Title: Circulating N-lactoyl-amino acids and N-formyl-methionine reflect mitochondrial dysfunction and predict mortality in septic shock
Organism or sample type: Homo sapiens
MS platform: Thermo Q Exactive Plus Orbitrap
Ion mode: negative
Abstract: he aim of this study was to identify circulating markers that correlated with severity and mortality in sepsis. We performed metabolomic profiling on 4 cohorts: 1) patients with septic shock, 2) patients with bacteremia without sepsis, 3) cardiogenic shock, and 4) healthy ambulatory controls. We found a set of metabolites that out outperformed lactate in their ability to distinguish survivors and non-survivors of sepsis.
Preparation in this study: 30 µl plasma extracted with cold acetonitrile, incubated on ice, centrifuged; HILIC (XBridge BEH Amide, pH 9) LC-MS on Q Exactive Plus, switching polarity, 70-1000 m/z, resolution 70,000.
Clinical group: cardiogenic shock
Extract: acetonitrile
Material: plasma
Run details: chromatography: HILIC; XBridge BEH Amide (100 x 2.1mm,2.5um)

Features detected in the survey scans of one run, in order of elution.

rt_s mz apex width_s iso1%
226 328.998 1.1e5 7 -
226 303.012 1.0e5 13 -
226 295.808 1.0e5 14 -
226 111.009 8.6e4 17 -
227 100.004 9.2e5 6 -
227 224.028 8.2e5 8 -
227 164.840 7.7e5 5 -
227 210.932 7.5e5 5 -
227 307.119 6.9e5 7 -
227 230.023 6.1e5 5 -
227 253.145 5.7e5 8 -
227 259.013 5.4e5 7 -
227 236.103 5.0e5 6 -
227 232.088 4.5e5 6 -
227 98.949 3.8e5 36 -
227 479.229 3.7e5 6 -
227 93.035 3.7e5 10 -
227 375.007 3.5e5 6 -
227 137.987 2.3e5 7 -
227 344.157 2.2e5 13 60
227 323.134 2.2e5 9 63
227 343.995 1.9e5 10 -
227 183.052 1.8e5 6 -
227 287.091 1.7e5 7 -
227 226.023 1.6e5 7 -
227 582.296 1.5e5 6 -
227 361.151 1.4e5 7 -
227 141.019 1.3e5 5 -
227 100.946 1.2e5 8 -
227 167.837 1.2e5 16 -
227 297.652 1.1e5 12 -
227 97.030 1.1e5 15 -
228 522.260 4.7e5 6 30
228 296.114 4.5e5 6 -
228 201.027 4.1e5 11 -
228 752.934 3.9e5 7 -
228 130.087 3.8e5 8 -
228 391.209 3.8e5 8 -
228 137.024 3.3e5 8 -
228 355.068 3.2e5 7 -
228 204.088 3.1e5 6 -
228 168.041 2.8e5 7 -
228 548.264 2.6e5 6 -
228 303.002 2.4e5 4 -
228 597.365 2.4e5 8 -
228 115.015 2.3e5 14 -
228 381.132 2.3e5 5 -
228 136.040 2.2e5 8 -
228 277.145 2.1e5 5 -
228 267.045 1.9e5 7 -
228 315.652 1.7e5 11 -
228 116.973 1.4e5 57 -
228 476.183 1.4e5 11 -
228 179.038 1.3e5 16 -
228 354.072 1.3e5 7 -
228 183.041 1.1e5 11 -
228 308.644 1.1e5 8 -
229 96.970 9.6e5 19 -
229 197.046 8.7e5 7 -
229 96.922 8.5e5 17 -
229 251.095 7.8e5 8 -
229 381.098 7.3e5 5 -
229 229.049 5.5e5 8 -
229 315.042 4.9e5 14 -
229 229.120 3.7e5 6 -
229 98.967 3.7e5 18 -
229 325.077 3.4e5 7 -
229 261.089 3.4e5 6 -
229 473.276 3.3e5 7 -
229 123.045 3.3e5 6 -
229 137.892 3.1e5 11 -
229 158.021 2.9e5 11 -
229 482.230 2.8e5 6 -
229 623.344 2.8e5 5 -
229 289.637 2.7e5 7 -
229 242.044 2.6e5 10 -
229 300.629 2.4e5 4 -
229 231.046 2.2e5 8 -
229 273.146 2.1e5 6 -
229 208.845 2.1e5 16 -
229 300.019 1.9e5 5 -
229 173.093 1.8e5 7 -
229 173.046 1.7e5 18 -
229 206.997 1.7e5 5 -
229 160.936 1.7e5 5 -
229 462.287 1.5e5 6 -
229 371.105 1.4e5 8 -
229 580.280 1.3e5 5 -
229 220.062 1.3e5 12 -
229 235.069 1.2e5 6 -
229 166.984 1.1e5 14 -
229 244.041 1.0e5 5 -
229 294.994 9.5e4 13 -
229 328.757 9.2e4 12 -
229 200.987 8.2e4 12 -
231 113.024 1.0e6 10 -
231 262.039 1.0e6 7 -
231 135.895 8.7e5 8 -
231 121.051 8.6e5 8 -
231 116.929 5.6e5 8 -
